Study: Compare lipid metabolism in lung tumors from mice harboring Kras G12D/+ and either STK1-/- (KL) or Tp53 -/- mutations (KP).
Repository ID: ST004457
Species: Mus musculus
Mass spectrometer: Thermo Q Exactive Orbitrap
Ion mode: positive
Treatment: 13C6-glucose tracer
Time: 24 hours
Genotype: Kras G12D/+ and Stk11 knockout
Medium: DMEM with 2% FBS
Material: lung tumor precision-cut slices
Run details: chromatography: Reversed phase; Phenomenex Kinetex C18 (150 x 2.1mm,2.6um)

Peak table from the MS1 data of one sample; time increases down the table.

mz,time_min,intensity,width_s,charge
1508.199,12.72,4.7e6,5,1
773.637,12.72,4.5e6,5,-
824.616,12.72,4.3e6,7,1
1574.210,12.72,2.3e6,5,1
1538.152,12.72,2.0e6,6,1
1483.184,12.72,1.9e6,6,-
787.683,12.72,1.7e6,6,1
1577.218,12.72,1.5e6,4,1
856.788,12.72,1.4e6,10,-
1464.136,12.72,1.4e6,5,-
1528.111,12.72,1.4e6,8,1
790.694,12.72,1.1e6,6,-
1485.191,12.72,9.8e5,7,-
1527.204,12.73,7.6e6,5,1
776.647,12.73,7.6e6,6,-
771.630,12.73,6.4e6,7,-
779.657,12.73,5.2e6,7,1
1496.162,12.73,1.7e6,6,1
1466.148,12.73,1.4e6,5,1
615.498,12.73,1.3e6,6,-
854.780,12.73,1.2e6,17,-
784.674,12.73,1.0e6,6,-
1487.125,12.73,9.3e5,5,-
774.641,12.74,7.3e6,6,-
770.626,12.74,6.7e6,7,-
775.645,12.74,6.7e6,6,-
723.564,12.74,2.1e6,5,1
1500.171,12.74,1.1e6,13,-
1454.096,12.74,1.0e6,3,-
936.750,12.74,9.5e5,10,-
784.582,12.75,7.3e6,8,1
793.703,12.75,2.0e6,6,-
1582.214,12.75,1.3e6,7,1
876.668,12.75,9.6e5,3,-
777.650,12.76,6.5e6,6,1
1514.151,12.76,5.8e6,5,1
755.568,12.76,4.8e6,3,-
862.631,12.76,3.7e6,13,1
774.540,12.76,3.5e6,7,1
1504.110,12.76,3.2e6,5,1
1534.215,12.76,2.1e6,5,1
789.690,12.76,2.0e6,6,-
783.670,12.76,1.7e6,6,-
800.556,12.76,1.3e6,9,1
663.556,12.76,9.5e5,5,-
800.615,12.77,7.1e6,7,1
1537.230,12.77,1.3e6,6,1
1530.123,12.77,1.2e6,8,1
687.628,12.77,1.1e6,7,-
733.583,12.77,1.0e6,3,-
581.586,12.77,9.2e5,5,-
1572.188,12.77,7.7e5,8,1
692.558,12.77,7.4e5,6,-
826.623,12.77,7.4e5,6,-
781.583,12.78,6.7e6,6,1
1490.151,12.78,1.5e6,8,1
644.524,12.78,1.1e6,6,-
929.800,12.78,8.9e5,13,-
824.636,12.78,8.9e5,5,-
533.505,12.79,2.7e6,5,-
569.546,12.79,2.5e6,5,1
541.482,12.79,2.2e6,5,1
567.539,12.79,1.9e6,6,1
555.477,12.79,1.6e6,4,-
857.711,12.79,1.5e6,7,1
1482.123,12.79,1.3e6,10,1
802.574,12.79,1.1e6,6,-
577.572,12.79,9.7e5,5,-
855.723,12.79,8.0e5,12,-
599.610,12.79,7.4e6,4,1
771.608,12.79,7.4e6,10,-
581.599,12.79,6.6e6,5,1
536.515,12.79,6.4e6,4,1
534.509,12.79,5.6e6,4,1
532.502,12.79,4.6e6,4,-
530.495,12.79,3.9e6,4,-
540.529,12.79,3.9e6,4,1
531.498,12.79,2.7e6,4,-
573.559,12.79,2.6e6,4,1
571.552,12.79,2.5e6,5,1
546.549,12.79,2.4e6,5,1
548.555,12.79,2.1e6,5,1
542.535,12.79,2.1e6,5,1
550.562,12.79,2.0e6,5,-
563.464,12.79,2.0e6,4,-
565.532,12.79,1.8e6,5,-
544.492,12.79,1.7e6,5,-
575.566,12.79,1.6e6,4,-
641.514,12.79,1.5e6,5,-
566.474,12.79,1.2e6,4,-
585.599,12.79,9.6e5,5,-
538.522,12.80,6.3e6,5,1
842.645,12.80,5.4e6,13,1
732.590,12.80,4.5e6,13,-
544.542,12.80,2.4e6,4,1
811.748,12.80,2.1e6,12,1
925.726,12.80,2.0e6,11,1
807.634,12.80,1.3e6,6,1
566.536,12.80,1.2e6,3,-
552.569,12.80,1.2e6,5,-
950.818,12.80,1.1e6,14,-
626.513,12.80,8.1e5,6,-
1493.164,12.80,8.0e5,7,-
662.553,12.81,3.2e6,6,-
929.738,12.81,1.4e6,12,-
820.738,12.81,8.1e5,8,-
1540.164,12.82,1.9e6,10,1
1507.188,12.82,8.1e5,7,-
846.637,12.82,8.0e5,4,-
637.550,12.83,6.0e6,5,1
1550.209,12.83,4.2e6,6,1
1584.231,12.83,2.2e6,5,1
1498.119,12.83,1.6e6,3,1
613.555,12.83,8.3e5,5,-
1600.222,12.83,8.1e5,6,1
799.652,12.84,3.5e6,6,-
617.514,12.84,2.6e6,6,1
602.513,12.84,1.5e6,4,1
1503.146,12.84,8.5e5,3,1
605.550,12.85,3.6e6,6,1
1564.243,12.85,1.1e6,5,-
775.630,12.86,5.2e6,7,1
800.656,12.86,4.0e6,6,-
802.662,12.86,3.7e6,5,-
803.666,12.86,3.4e6,5,1
801.659,12.86,3.3e6,7,-
1561.233,12.86,3.2e6,6,1
797.645,12.86,3.2e6,6,-
733.583,12.86,2.0e6,7,-
1522.177,12.86,1.5e6,13,1
1573.260,12.86,1.4e6,7,-
699.360,12.86,1.3e6,5,-
1587.240,12.86,1.2e6,6,1
1566.181,12.86,1.1e6,5,1
1534.175,12.86,3.8e6,5,1
798.649,12.86,3.8e6,6,-
813.607,12.86,2.2e6,4,1
1492.129,12.86,1.9e6,5,1
592.566,12.86,1.4e6,5,-
807.679,12.86,1.2e6,7,-
1506.183,12.86,1.2e6,8,-
759.610,12.86,9.5e5,7,-
826.571,12.86,9.1e5,8,-
655.566,12.86,9.0e5,5,-
574.555,12.87,1.1e6,5,-
758.606,12.87,9.5e5,10,-
1560.231,12.88,2.4e6,8,-
808.666,12.88,1.6e6,5,1
800.598,12.88,1.5e6,6,1
711.566,12.88,1.0e6,9,-
1584.191,12.88,9.8e5,5,-
1626.240,12.89,1.7e6,5,1
817.687,12.89,1.6e6,7,1
1574.264,12.89,1.5e6,7,1
818.565,12.89,1.4e6,6,-
1565.236,12.89,1.2e6,5,1
1557.231,12.90,2.5e6,5,1
1607.246,12.90,1.1e6,5,1
1630.253,12.90,1.1e6,5,1
1587.203,12.90,7.9e5,2,-
1610.244,12.90,7.5e5,7,1
716.558,12.91,4.1e6,6,1
1585.192,12.91,1.5e6,5,-
767.577,12.91,1.2e6,15,-
860.613,12.91,1.2e6,7,-
1649.294,12.91,1.0e6,4,1
825.715,12.91,9.1e5,4,-
1622.330,12.92,3.9e6,4,1
849.624,12.92,1.0e6,8,1
982.869,12.92,7.3e5,7,-
946.718,12.93,2.1e6,5,1
570.508,12.93,2.1e6,7,1
763.659,12.93,2.0e6,6,-
708.556,12.93,1.8e6,8,1
824.643,12.93,1.6e6,14,-
887.773,12.93,9.0e5,16,-
601.581,12.93,8.6e5,4,-
567.498,12.93,5.2e6,7,1
562.531,12.93,1.7e6,5,-
592.490,12.93,1.6e6,7,1
883.757,12.93,1.4e6,23,-
597.568,12.94,1.4e6,6,1
599.575,12.94,1.1e6,6,-
558.518,12.94,1.0e6,5,-
566.544,12.94,9.9e5,4,-
593.554,12.94,8.1e5,7,1
783.600,12.95,1.9e6,6,1
564.538,12.95,1.3e6,6,1
595.561,12.95,1.3e6,4,-
560.524,12.95,1.1e6,6,-
825.646,12.95,8.4e5,7,-
591.548,12.95,8.2e5,4,-
556.511,12.95,8.0e5,6,-
764.663,12.95,7.4e5,3,-
793.593,12.96,7.9e5,19,-
589.480,12.97,4.8e6,6,1
886.767,12.97,1.9e6,14,-
790.575,12.97,8.7e5,5,-
785.581,12.97,7.4e5,23,-
972.734,12.98,4.7e6,5,1
1339.883,12.98,3.5e6,9,1
882.754,12.98,1.8e6,20,-
813.608,12.98,1.2e6,7,-
870.694,12.98,1.0e6,14,1
618.581,12.99,2.1e6,5,1
834.712,12.99,1.7e6,4,-
820.584,12.99,1.5e6,7,1
703.574,12.99,1.4e6,39,1
935.822,12.99,1.0e6,16,-
573.487,12.99,1.0e6,11,-
862.631,12.99,5.2e6,6,1
885.764,12.99,3.3e6,20,-
600.570,12.99,1.9e6,5,1
679.470,12.99,1.1e6,6,-
619.540,12.99,1.0e6,4,-
828.692,12.99,9.6e5,4,-
908.770,12.99,7.6e5,6,-
623.503,13.00,6.8e6,6,1
666.505,13.00,5.2e6,5,1
760.621,13.00,3.0e6,7,1
671.584,13.00,1.8e6,5,1
665.563,13.00,1.2e6,4,1
836.543,13.00,1.2e6,27,-
826.632,13.00,1.1e6,6,1
663.495,13.01,6.3e6,6,1
811.606,13.01,3.7e6,8,1
621.485,13.01,2.6e6,6,1
670.581,13.01,1.0e6,5,-
718.598,13.01,7.7e5,5,-
773.653,13.02,7.0e6,7,1
626.513,13.02,4.9e6,6,1
669.577,13.02,1.2e6,6,-
675.597,13.02,9.6e5,6,-
804.626,13.02,8.7e5,5,-
981.867,13.03,1.9e6,24,-
581.493,13.03,1.2e6,7,1
775.595,13.03,1.1e6,9,1
933.848,13.03,9.7e5,19,-
682.479,13.03,7.7e5,5,-
979.849,13.03,7.6e5,24,-
914.664,13.03,7.3e5,4,-
854.719,13.04,3.4e6,13,1
934.820,13.04,1.2e6,17,-
867.682,13.04,1.0e6,14,1
772.585,13.05,7.9e6,9,1
926.792,13.05,6.4e6,23,-
975.802,13.05,6.1e6,20,-
888.647,13.05,2.2e6,5,1
929.834,13.05,1.8e6,27,-
531.462,13.05,1.0e6,21,-
837.547,13.05,7.5e5,26,-
928.798,13.05,7.4e5,22,-
851.710,13.06,3.4e6,13,1
931.842,13.06,3.1e6,21,-
811.748,13.06,2.8e6,11,-
836.614,13.06,2.7e6,12,1
980.864,13.06,2.6e6,24,-
812.543,13.06,1.8e6,26,1
861.805,13.06,1.6e6,17,1
791.562,13.06,1.5e6,25,-
1030.879,13.06,1.5e6,20,-
1023.811,13.06,1.0e6,13,1
822.657,13.06,9.8e5,8,-
978.848,13.06,7.8e5,24,-
808.739,13.07,2.5e6,19,-
802.679,13.07,1.2e6,12,-
1020.801,13.07,1.0e6,12,-
819.648,13.08,5.5e6,10,1
776.616,13.08,4.2e6,15,1
928.832,13.08,3.1e6,23,-
848.652,13.08,2.9e6,6,1
640.602,13.08,2.8e6,15,-
857.710,13.08,1.3e6,7,1
792.590,13.08,1.1e6,17,-
756.590,13.09,4.1e6,6,1
788.544,13.09,1.2e6,23,-
847.624,13.09,1.1e6,20,-
694.597,13.09,1.0e6,7,-
759.599,13.09,8.9e5,5,-
645.577,13.09,8.0e5,4,1
645.557,13.09,7.4e5,17,-
704.559,13.10,4.9e6,7,-
602.513,13.11,6.5e6,6,1
822.601,13.11,4.8e6,7,1
689.644,13.11,2.2e6,5,1
592.530,13.11,1.9e6,4,-
804.590,13.11,1.9e6,7,-
958.870,13.11,1.6e6,26,-
812.751,13.11,1.4e6,10,-
878.684,13.11,1.1e6,5,1
649.590,13.11,7.6e5,5,-
925.725,13.12,4.6e6,17,1
642.505,13.12,4.1e6,5,1
572.525,13.12,2.0e6,6,1
944.709,13.12,1.6e6,20,1
809.742,13.12,1.4e6,17,-
641.606,13.12,1.3e6,13,-
978.750,13.12,1.1e6,13,1
928.734,13.13,6.8e6,15,1
801.647,13.13,1.6e6,7,-
1031.883,13.13,1.1e6,24,-
655.469,13.13,1.0e6,6,1
1007.882,13.13,7.8e5,24,-
953.790,13.13,7.5e5,10,-
537.487,13.13,4.2e6,6,1
689.511,13.13,2.0e6,5,1
667.529,13.13,2.0e6,6,-
976.805,13.13,1.8e6,15,-
878.719,13.13,1.7e6,11,-
666.579,13.13,1.6e6,6,1
798.601,13.13,1.6e6,10,-
617.563,13.13,1.3e6,5,1
975.741,13.13,1.3e6,16,-
623.584,13.14,2.6e6,5,1
540.497,13.14,2.3e6,5,1
782.596,13.14,2.0e6,5,-
692.521,13.14,1.4e6,4,-
941.698,13.14,1.3e6,16,1
875.710,13.14,9.2e5,12,1
868.661,13.14,8.2e5,12,1
820.738,13.14,7.9e5,24,-
621.577,13.15,2.2e6,5,1
631.469,13.15,1.5e6,5,1
932.844,13.15,1.3e6,22,-
1006.880,13.15,1.1e6,18,-
593.514,13.16,7.5e6,5,1
618.505,13.16,7.0e6,5,1
596.524,13.16,4.3e6,5,1
823.640,13.16,3.5e6,10,-
625.590,13.16,2.8e6,5,-
642.545,13.16,2.6e6,6,1
619.570,13.16,1.7e6,5,1
590.553,13.16,1.6e6,4,1
592.560,13.16,1.2e6,5,-
930.742,13.16,1.2e6,20,-
649.519,13.16,1.1e6,4,-
670.539,13.16,1.1e6,5,1
953.827,13.16,1.1e6,20,-
879.722,13.16,1.1e6,9,-
668.533,13.16,1.0e6,6,-
976.744,13.16,9.2e5,14,-
629.604,13.16,7.7e5,6,-
808.666,13.16,7.3e5,13,-
706.575,13.17,1.7e6,6,1
588.547,13.17,1.6e6,5,-
872.637,13.17,1.5e6,17,-
634.480,13.17,1.1e6,4,-
582.526,13.17,7.9e5,6,-
829.679,13.18,2.6e6,12,1
843.657,13.19,3.2e6,10,1
836.669,13.19,1.9e6,7,-
754.641,13.19,1.1e6,5,-
885.804,13.19,8.3e5,19,-
819.704,13.20,3.2e6,5,1
1122.773,13.20,1.6e6,5,1
829.736,13.20,8.8e5,6,-
802.632,13.20,6.2e6,8,1
751.631,13.20,5.5e6,7,1
825.723,13.20,1.7e6,6,1
805.643,13.20,1.4e6,8,-
823.717,13.21,1.5e6,6,-
1460.142,13.21,1.2e6,5,-
974.750,13.21,8.9e5,5,-
872.615,13.21,8.0e5,5,1
589.554,13.22,1.2e6,9,-
914.664,13.23,1.7e6,6,1
668.521,13.23,1.2e6,6,1
628.529,13.24,2.3e6,5,1
665.511,13.24,2.3e6,6,1
620.597,13.24,1.8e6,5,1
1461.145,13.24,1.2e6,4,1
1510.157,13.24,9.8e5,4,1
784.611,13.24,8.8e5,5,-
960.734,13.24,8.8e5,4,1
643.529,13.25,6.5e6,6,1
825.684,13.25,4.8e6,7,1
646.539,13.25,4.2e6,6,1
625.519,13.25,3.4e6,5,1
859.726,13.25,1.7e6,6,1
884.801,13.25,1.2e6,17,-
806.607,13.25,9.9e5,7,-
764.607,13.25,8.6e5,8,-
618.545,13.26,4.3e6,5,1
698.254,13.26,3.3e6,5,1
664.623,13.26,2.9e6,5,1
954.849,13.26,1.9e6,23,1
710.571,13.26,1.4e6,14,1
802.572,13.26,1.3e6,7,1
713.582,13.26,1.0e6,6,-
1098.772,13.26,8.7e5,5,1
587.548,13.26,8.2e5,7,-
806.646,13.26,7.7e5,5,-
927.796,13.27,1.7e6,24,-
626.571,13.27,1.4e6,7,-
1136.803,13.27,9.5e5,5,1
601.550,13.27,9.4e5,6,-
848.615,13.28,2.7e6,5,1
912.838,13.28,2.0e6,20,-
608.527,13.28,1.0e6,5,-
784.666,13.29,6.8e6,6,1
